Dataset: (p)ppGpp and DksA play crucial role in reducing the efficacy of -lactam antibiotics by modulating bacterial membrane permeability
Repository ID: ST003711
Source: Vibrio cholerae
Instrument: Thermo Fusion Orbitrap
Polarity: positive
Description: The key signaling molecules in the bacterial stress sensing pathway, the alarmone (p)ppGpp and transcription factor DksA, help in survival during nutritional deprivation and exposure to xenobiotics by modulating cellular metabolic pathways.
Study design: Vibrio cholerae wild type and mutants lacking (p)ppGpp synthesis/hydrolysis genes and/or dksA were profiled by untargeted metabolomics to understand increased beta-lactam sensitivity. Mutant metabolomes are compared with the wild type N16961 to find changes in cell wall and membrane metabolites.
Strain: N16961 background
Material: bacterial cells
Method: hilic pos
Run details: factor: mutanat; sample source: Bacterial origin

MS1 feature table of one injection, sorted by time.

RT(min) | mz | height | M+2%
6.54 | 312.827 | 1.9e4 | -
6.54 | 304.187 | 1.8e4 | -
6.54 | 414.814 | 1.6e4 | -
6.54 | 582.695 | 1.3e4 | -
6.54 | 108.056 | 1.1e4 | -
6.54 | 131.099 | 1.1e4 | -
6.54 | 448.760 | 9.9e3 | -
6.54 | 702.653 | 8.9e3 | -
6.54 | 550.746 | 8.5e3 | -
6.54 | 546.736 | 8.0e3 | -
6.54 | 432.786 | 7.9e3 | -
6.54 | 317.218 | 7.1e3 | -
6.54 | 320.288 | 6.6e3 | -
6.54 | 648.724 | 6.4e3 | -
6.54 | 762.674 | 6.4e3 | -
6.54 | 537.166 | 4.9e3 | -
6.54 | 370.841 | 4.6e3 | -
6.54 | 284.295 | 4.3e3 | -
6.57 | 446.762 | 3.4e4 | -
6.57 | 566.721 | 1.6e4 | -
6.57 | 202.155 | 1.5e4 | -
6.57 | 274.187 | 1.1e4 | -
6.57 | 131.518 | 1.1e4 | -
6.57 | 129.102 | 9.5e3 | -
6.57 | 263.249 | 7.2e3 | -
6.57 | 282.279 | 6.5e3 | -
6.57 | 292.220 | 6.1e3 | -
6.60 | 244.166 | 1.7e4 | -
6.60 | 161.128 | 1.7e4 | -
6.60 | 468.744 | 1.3e4 | -
6.60 | 389.239 | 1.2e4 | -
6.60 | 484.718 | 8.3e3 | -
6.60 | 115.088 | 7.6e3 | -
6.60 | 452.770 | 7.3e3 | -
6.60 | 545.322 | 6.9e3 | -
6.60 | 72.045 | 6.0e3 | -
6.60 | 390.769 | 5.9e3 | -
6.60 | 568.719 | 5.2e3 | -
6.60 | 109.076 | 4.4e3 | -
6.60 | 309.247 | 4.4e3 | -
6.63 | 131.137 | 1.9e4 | -
6.63 | 332.811 | 1.9e4 | -
6.63 | 153.100 | 1.8e4 | -
6.63 | 304.162 | 1.8e4 | -
6.63 | 672.360 | 1.7e4 | -
6.63 | 131.101 | 1.6e4 | -
6.63 | 169.074 | 1.6e4 | -
6.63 | 384.761 | 1.5e4 | -
6.63 | 131.206 | 1.3e4 | -
6.63 | 131.132 | 1.2e4 | -
6.63 | 130.720 | 1.1e4 | -
6.63 | 370.785 | 1.0e4 | -
6.63 | 298.009 | 7.9e3 | -
6.63 | 386.759 | 7.6e3 | -
6.63 | 542.676 | 7.5e3 | -
6.63 | 198.876 | 7.2e3 | -
6.63 | 360.978 | 5.5e3 | -
6.63 | 224.032 | 5.1e3 | -
6.63 | 520.694 | 4.4e3 | -
6.65 | 279.272 | 3.0e4 | -
6.65 | 368.787 | 1.7e4 | -
6.65 | 406.743 | 1.4e4 | -
6.65 | 276.167 | 9.2e3 | -
6.65 | 316.837 | 8.4e3 | -
6.65 | 424.715 | 6.6e3 | -
6.65 | 352.814 | 6.3e3 | -
6.65 | 480.676 | 5.3e3 | -
6.65 | 73.084 | 4.8e3 | -
6.65 | 452.322 | 4.7e3 | -
6.65 | 144.102 | 4.6e3 | -
6.68 | 196.878 | 4.8e4 | -
6.68 | 527.159 | 1.5e4 | -
6.68 | 247.227 | 1.2e4 | -
6.68 | 276.156 | 1.1e4 | -
6.68 | 422.717 | 1.0e4 | -
6.68 | 290.146 | 6.7e3 | -
6.68 | 322.761 | 6.1e3 | -
6.68 | 684.203 | 5.9e3 | -
6.68 | 215.125 | 5.2e3 | -
6.71 | 652.151 | 6.3e4 | -
6.71 | 543.132 | 4.7e4 | -
6.71 | 279.159 | 4.3e4 | -
6.71 | 766.102 | 3.8e4 | -
6.71 | 804.057 | 2.8e4 | -
6.71 | 728.146 | 2.7e4 | -
6.71 | 788.084 | 1.7e4 | -
6.71 | 149.023 | 1.6e4 | -
6.71 | 826.039 | 1.6e4 | -
6.71 | 99.092 | 1.6e4 | -
6.71 | 180.904 | 1.3e4 | -
6.71 | 358.980 | 1.2e4 | -
6.71 | 375.224 | 1.2e4 | -
6.71 | 728.062 | 1.2e4 | -
6.71 | 325.113 | 1.2e4 | -
6.71 | 679.065 | 1.1e4 | -
6.71 | 242.042 | 7.5e3 | -
6.71 | 145.097 | 6.5e3 | -
6.71 | 99.117 | 6.2e3 | -
6.71 | 416.215 | 5.9e3 | -
6.71 | 298.097 | 5.6e3 | -
